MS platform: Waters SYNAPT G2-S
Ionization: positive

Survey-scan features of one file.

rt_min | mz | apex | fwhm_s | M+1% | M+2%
16.22 | 275.101 | 2.3e2 | 9 | - | -
16.22 | 144.100 | 2.2e2 | 11 | - | -
16.24 | 504.100 | 3.8e2 | 8 | - | -
16.24 | 315.081 | 3.3e2 | 15 | - | -
16.24 | 231.065 | 2.0e2 | 5 | - | -
16.26 | 375.094 | 4.7e2 | 22 | - | -
16.26 | 637.457 | 3.1e2 | 21 | - | -
16.26 | 343.012 | 3.1e2 | 5 | - | -
16.26 | 782.130 | 2.3e2 | 9 | - | -
16.26 | 363.307 | 2.1e2 | 16 | - | -
16.26 | 430.435 | 2.0e2 | 10 | - | -
16.27 | 505.099 | 3.2e2 | 22 | - | -
16.27 | 571.423 | 2.6e2 | 9 | - | -
16.27 | 376.098 | 2.3e2 | 17 | - | -
16.29 | 522.593 | 4.3e2 | 11 | - | -
16.29 | 690.193 | 2.9e2 | 16 | - | -
16.29 | 352.124 | 2.6e2 | 33 | - | -
16.29 | 332.980 | 2.1e2 | 10 | - | -
16.29 | 711.497 | 1.9e2 | 13 | - | -
16.31 | 503.100 | 6.1e2 | 20 | - | -
16.31 | 297.043 | 4.7e2 | 14 | - | -
16.31 | 209.152 | 4.3e2 | 27 | - | -
16.31 | 708.126 | 2.7e2 | 10 | - | -
16.31 | 332.954 | 2.5e2 | 14 | - | -
16.31 | 365.153 | 1.9e2 | 14 | - | -
16.31 | 312.361 | 1.9e2 | 16 | - | -
16.33 | 327.962 | 2.6e2 | 10 | - | -
16.33 | 526.423 | 2.0e2 | 6 | - | -
16.34 | 800.247 | 5.4e2 | 8 | - | -
16.34 | 209.163 | 2.3e2 | 34 | - | -
16.34 | 637.961 | 2.2e2 | 11 | - | -
16.34 | 327.197 | 2.1e2 | 16 | - | -
16.34 | 304.058 | 1.9e2 | 12 | - | -
16.36 | 209.170 | 3.9e2 | 15 | - | -
16.36 | 283.171 | 3.0e2 | 12 | - | -
16.36 | 557.088 | 2.1e2 | 9 | - | -
16.36 | 189.112 | 1.9e2 | 10 | - | -
16.38 | 401.206 | 3.2e2 | 8 | - | -
16.38 | 374.373 | 2.6e2 | 15 | - | -
16.38 | 407.177 | 2.4e2 | 18 | - | -
16.38 | 286.307 | 2.3e2 | 15 | - | -
16.38 | 710.196 | 2.1e2 | 9 | - | -
16.38 | 402.979 | 1.9e2 | 8 | - | -
16.39 | 346.343 | 4.3e2 | 6 | - | -
16.42 | 837.237 | 4.7e2 | 10 | - | -
16.42 | 577.118 | 2.8e2 | 29 | - | -
16.42 | 681.484 | 2.8e2 | 8 | - | -
16.42 | 310.198 | 2.7e2 | 23 | - | -
16.46 | 542.558 | 4.8e2 | 17 | 35 | -
16.46 | 280.095 | 2.8e2 | 5 | - | -
16.46 | 429.236 | 2.1e2 | 10 | - | -
16.47 | 474.461 | 3.1e2 | 30 | - | -
16.47 | 277.102 | 2.3e2 | 15 | - | -
16.47 | 333.029 | 2.0e2 | 11 | - | -
16.49 | 689.197 | 4.7e2 | 19 | - | -
16.49 | 488.505 | 3.8e2 | 7 | - | -
16.49 | 247.038 | 2.3e2 | 9 | - | -
16.49 | 268.973 | 2.0e2 | 23 | - | -
16.51 | 431.082 | 2.9e2 | 8 | - | -
16.53 | 665.567 | 3.6e2 | 10 | - | -
16.54 | 703.994 | 2.2e2 | 14 | - | -
16.56 | 578.119 | 2.2e2 | 13 | - | -
16.58 | 782.143 | 4.7e2 | 11 | - | -
16.58 | 614.181 | 4.2e2 | 11 | - | -
16.58 | 282.054 | 3.3e2 | 7 | - | -
16.58 | 430.437 | 2.5e2 | 23 | - | -
16.59 | 522.593 | 5.3e2 | 25 | - | -
16.59 | 332.953 | 2.3e2 | 10 | - | -
16.61 | 333.020 | 2.4e2 | 10 | - | -
16.63 | 665.576 | 5.1e2 | 29 | - | -
16.63 | 429.089 | 2.0e2 | 10 | - | -
16.65 | 283.045 | 3.6e2 | 10 | - | -
16.66 | 800.227 | 3.6e2 | 11 | - | -
16.66 | 708.114 | 2.0e2 | 11 | - | -
16.69 | 707.131 | 5.3e2 | 7 | - | -
16.69 | 632.105 | 4.4e2 | 8 | - | -
16.69 | 332.928 | 2.6e2 | 11 | - | -
16.69 | 297.141 | 2.4e2 | 14 | - | -
16.69 | 666.579 | 2.3e2 | 37 | - | -
16.69 | 512.410 | 2.1e2 | 9 | - | -
16.69 | 332.986 | 2.0e2 | 19 | - | -
16.69 | 593.431 | 1.9e2 | 19 | - | -
16.71 | 423.159 | 2.2e2 | 19 | - | -
16.71 | 327.198 | 2.0e2 | 17 | - | -
16.71 | 282.091 | 2.0e2 | 13 | - | -
16.73 | 503.102 | 5.8e2 | 33 | - | -
16.73 | 171.148 | 3.8e2 | 36 | - | -
16.73 | 519.133 | 3.4e2 | 45 | - | -
16.73 | 838.227 | 3.1e2 | 48 | - | -
16.73 | 352.122 | 2.6e2 | 44 | - | -
16.73 | 331.058 | 2.3e2 | 14 | - | -
16.73 | 381.248 | 2.2e2 | 8 | - | -
16.73 | 332.360 | 2.2e2 | 13 | - | -
16.73 | 803.240 | 1.9e2 | 11 | - | -
16.74 | 788.887 | 3.0e2 | 11 | - | -
16.74 | 268.261 | 2.1e2 | 32 | - | -
16.74 | 618.338 | 2.1e2 | 16 | - | -
16.76 | 417.030 | 2.8e2 | 32 | - | -
16.76 | 332.965 | 2.0e2 | 5 | - | -
16.78 | 139.913 | 5.9e2 | 22 | - | -
16.78 | 375.093 | 4.4e2 | 26 | - | -
16.78 | 312.360 | 3.8e2 | 7 | - | -
16.79 | 689.195 | 5.3e2 | 6 | - | -
16.79 | 139.121 | 3.9e2 | 9 | - | -
16.79 | 633.108 | 3.4e2 | 7 | - | -
16.79 | 764.207 | 3.1e2 | 48 | - | -
16.79 | 217.102 | 2.9e2 | 27 | - | -
16.79 | 446.129 | 2.6e2 | 36 | - | -
16.79 | 332.305 | 2.5e2 | 13 | - | -
16.79 | 786.222 | 2.2e2 | 9 | - | -
16.79 | 149.025 | 1.9e2 | 12 | - | -
16.81 | 837.232 | 4.9e2 | 9 | - | -
16.81 | 268.976 | 3.2e2 | 13 | - | -
16.81 | 231.064 | 2.7e2 | 48 | - | -
16.81 | 304.059 | 2.5e2 | 23 | - | -
16.81 | 490.052 | 2.4e2 | 18 | - | -
16.83 | 182.189 | 5.7e2 | 14 | - | -
16.83 | 363.368 | 3.6e2 | 16 | - | -
16.83 | 502.494 | 3.0e2 | 6 | - | -
16.83 | 346.343 | 2.9e2 | 19 | - | -
16.83 | 136.060 | 2.4e2 | 12 | - | -
16.83 | 579.418 | 2.3e2 | 15 | - | -
16.83 | 659.471 | 2.3e2 | 32 | - | -
16.83 | 125.069 | 2.2e2 | 15 | - | -
16.83 | 542.555 | 2.0e2 | 6 | - | -
16.85 | 632.109 | 6.4e2 | 7 | - | -
16.85 | 279.093 | 5.0e2 | 14 | - | -
16.85 | 335.339 | 4.4e2 | 9 | - | -
16.85 | 221.082 | 4.0e2 | 32 | - | -
16.85 | 571.590 | 3.6e2 | 6 | - | -
16.85 | 371.060 | 3.3e2 | 9 | - | -
16.85 | 651.136 | 2.5e2 | 11 | - | -
16.85 | 332.351 | 2.2e2 | 20 | - | -
16.85 | 154.085 | 2.1e2 | 9 | - | -
16.86 | 422.466 | 4.5e2 | 10 | 45 | -
16.86 | 373.182 | 3.0e2 | 7 | - | -
16.86 | 424.197 | 2.5e2 | 59 | - | -
16.86 | 531.526 | 2.3e2 | 74 | - | -
16.86 | 429.237 | 2.3e2 | 25 | - | -
16.86 | 512.408 | 2.2e2 | 11 | - | -
16.86 | 321.127 | 2.1e2 | 15 | - | -
16.86 | 543.563 | 2.1e2 | 17 | - | -
16.88 | 247.036 | 2.4e2 | 22 | - | -
16.88 | 148.086 | 2.1e2 | 28 | - | -
16.88 | 152.057 | 2.1e2 | 15 | - | -
16.90 | 763.196 | 2.1e2 | 8 | - | -
16.91 | 335.336 | 4.0e2 | 6 | - | -
16.91 | 209.171 | 3.8e2 | 33 | - | -
16.91 | 542.561 | 3.7e2 | 11 | - | -
16.91 | 593.438 | 2.6e2 | 6 | - | -
16.96 | 389.090 | 4.4e2 | 7 | - | -
16.96 | 209.163 | 3.7e2 | 10 | - | -
16.96 | 368.421 | 3.2e2 | 22 | - | -
16.96 | 312.357 | 3.0e2 | 7 | - | -
16.96 | 489.050 | 2.5e2 | 21 | - | -
16.96 | 689.180 | 2.1e2 | 13 | - | -
16.98 | 169.133 | 6.4e2 | 8 | - | -
16.98 | 418.243 | 2.2e2 | 9 | - | -
16.98 | 332.303 | 2.0e2 | 21 | - | -
16.98 | 182.080 | 2.0e2 | 11 | - | -
16.99 | 800.246 | 6.0e2 | 11 | - | -
16.99 | 658.506 | 1.9e2 | 17 | - | -
17.01 | 327.378 | 3.6e2 | 11 | - | -
17.03 | 837.234 | 4.9e2 | 8 | - | -
17.03 | 217.105 | 2.5e2 | 17 | - | -
17.03 | 187.123 | 1.9e2 | 10 | - | -
17.03 | 520.138 | 1.9e2 | 17 | - | -
17.05 | 782.135 | 5.7e2 | 8 | - | -
17.05 | 504.100 | 3.2e2 | 12 | - | -
17.05 | 129.137 | 1.9e2 | 25 | - | -
17.06 | 440.175 | 2.8e2 | 9 | - | -
17.06 | 149.024 | 2.3e2 | 25 | - | -
17.06 | 360.334 | 2.1e2 | 6 | - | -
17.08 | 552.627 | 4.9e2 | 4 | - | -
17.08 | 357.009 | 3.1e2 | 60 | - | -
17.08 | 408.359 | 2.8e2 | 11 | - | -
17.08 | 681.483 | 2.4e2 | 10 | - | -
17.08 | 504.107 | 2.0e2 | 13 | - | -
17.10 | 402.093 | 5.7e2 | 85 | - | -
17.10 | 401.214 | 5.2e2 | 16 | - | -
17.10 | 363.369 | 5.2e2 | 7 | - | -
17.10 | 326.962 | 3.9e2 | 36 | - | -
17.10 | 577.120 | 2.5e2 | 19 | - | -
17.11 | 207.031 | 2.8e2 | 9 | - | -
17.11 | 304.057 | 2.4e2 | 11 | - | -
17.11 | 431.081 | 2.0e2 | 31 | - | -
17.13 | 460.478 | 4.6e2 | 6 | - | -
17.13 | 783.134 | 3.3e2 | 49 | - | -
17.13 | 277.100 | 3.1e2 | 17 | - | -
17.13 | 763.220 | 2.9e2 | 9 | - | -
17.13 | 409.177 | 2.1e2 | 31 | - | -
17.15 | 430.086 | 3.4e2 | 11 | - | -
17.15 | 265.114 | 3.4e2 | 11 | - | -
17.15 | 242.281 | 3.0e2 | 23 | - | -
17.15 | 146.163 | 2.6e2 | 25 | - | -
17.15 | 374.375 | 2.4e2 | 14 | - | -
17.15 | 217.102 | 2.4e2 | 16 | - | -
17.17 | 539.157 | 3.6e2 | 16 | - | -
17.17 | 365.151 | 2.5e2 | 14 | - | -
17.17 | 403.407 | 2.2e2 | 33 | - | -
